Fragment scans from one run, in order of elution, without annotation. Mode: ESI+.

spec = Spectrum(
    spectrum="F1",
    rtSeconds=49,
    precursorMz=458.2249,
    peak_list={86.097: 14, 129.101: 12, 133.061: 15, 183.150: 28, 185.092: 100, 196.059: 42, 211.143: 15, 213.086: 61, 246.145: 14, 326.173: 22}
)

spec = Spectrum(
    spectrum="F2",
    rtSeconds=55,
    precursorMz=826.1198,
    peak_list={188.070: 28, 189.074: 5, 205.097: 14, 622.029: 100, 623.033: 15}
)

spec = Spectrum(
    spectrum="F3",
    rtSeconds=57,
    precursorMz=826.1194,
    peak_list={188.071: 30, 189.072: 3, 205.097: 15, 622.028: 100, 623.031: 16}
)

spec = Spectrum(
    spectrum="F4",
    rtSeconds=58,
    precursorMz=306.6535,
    peak_list={86.096: 23, 109.075: 11, 124.087: 100, 125.089: 8, 129.099: 6, 142.086: 14, 170.092: 57, 187.108: 28, 267.109: 16, 285.120: 10}
)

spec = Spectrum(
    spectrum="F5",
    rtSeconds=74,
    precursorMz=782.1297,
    peak_list={144.080: 100, 145.084: 12, 161.107: 21, 622.029: 21, 623.031: 4}
)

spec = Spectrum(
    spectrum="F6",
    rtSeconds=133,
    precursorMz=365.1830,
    peak_list={91.054: 18, 119.050: 13, 124.086: 100, 136.075: 91, 147.044: 11, 183.147: 9, 227.115: 50, 235.120: 20, 281.120: 12, 356.156: 18}
)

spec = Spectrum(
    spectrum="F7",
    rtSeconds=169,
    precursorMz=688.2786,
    peak_list={230.078: 45, 231.062: 21, 231.096: 25, 345.104: 100, 412.183: 25, 430.194: 62, 458.188: 39, 460.132: 20, 573.213: 51, 574.220: 22}
)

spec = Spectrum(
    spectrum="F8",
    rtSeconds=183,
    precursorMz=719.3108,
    peak_list={86.097: 10, 201.123: 21, 229.118: 11, 243.135: 12, 245.077: 16, 344.147: 100, 345.150: 16, 457.230: 13, 473.197: 13, 719.306: 13}
)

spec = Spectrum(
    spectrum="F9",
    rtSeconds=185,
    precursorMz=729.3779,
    peak_list={212.102: 65, 324.119: 27, 326.170: 25, 341.145: 72, 342.147: 19, 423.188: 21, 440.213: 100, 441.216: 19, 539.283: 37, 729.379: 34}
)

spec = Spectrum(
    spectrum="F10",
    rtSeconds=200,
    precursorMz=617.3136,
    peak_list={86.097: 26, 110.072: 23, 185.164: 100, 186.168: 20, 213.160: 66, 239.113: 23, 270.119: 46, 371.167: 29, 477.991: 20, 540.003: 50}
)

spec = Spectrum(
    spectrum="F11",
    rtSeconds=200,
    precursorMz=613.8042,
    peak_list={86.097: 36, 110.071: 23, 185.165: 100, 186.168: 13, 213.159: 60, 214.163: 10, 239.113: 20, 270.119: 47, 371.168: 31, 527.260: 10}
)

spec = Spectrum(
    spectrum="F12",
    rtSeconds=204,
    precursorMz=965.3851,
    peak_list={212.102: 15, 296.126: 12, 345.105: 12, 393.177: 100, 394.180: 22, 460.129: 8, 508.203: 14, 573.219: 17, 784.310: 8, 965.380: 36}
)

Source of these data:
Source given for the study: food metagenome
Instrument: maXis
This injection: material: beef; method: C18 reversed-phase UHPLC, maXis Impact, positive mode; extract: ethanol
Project: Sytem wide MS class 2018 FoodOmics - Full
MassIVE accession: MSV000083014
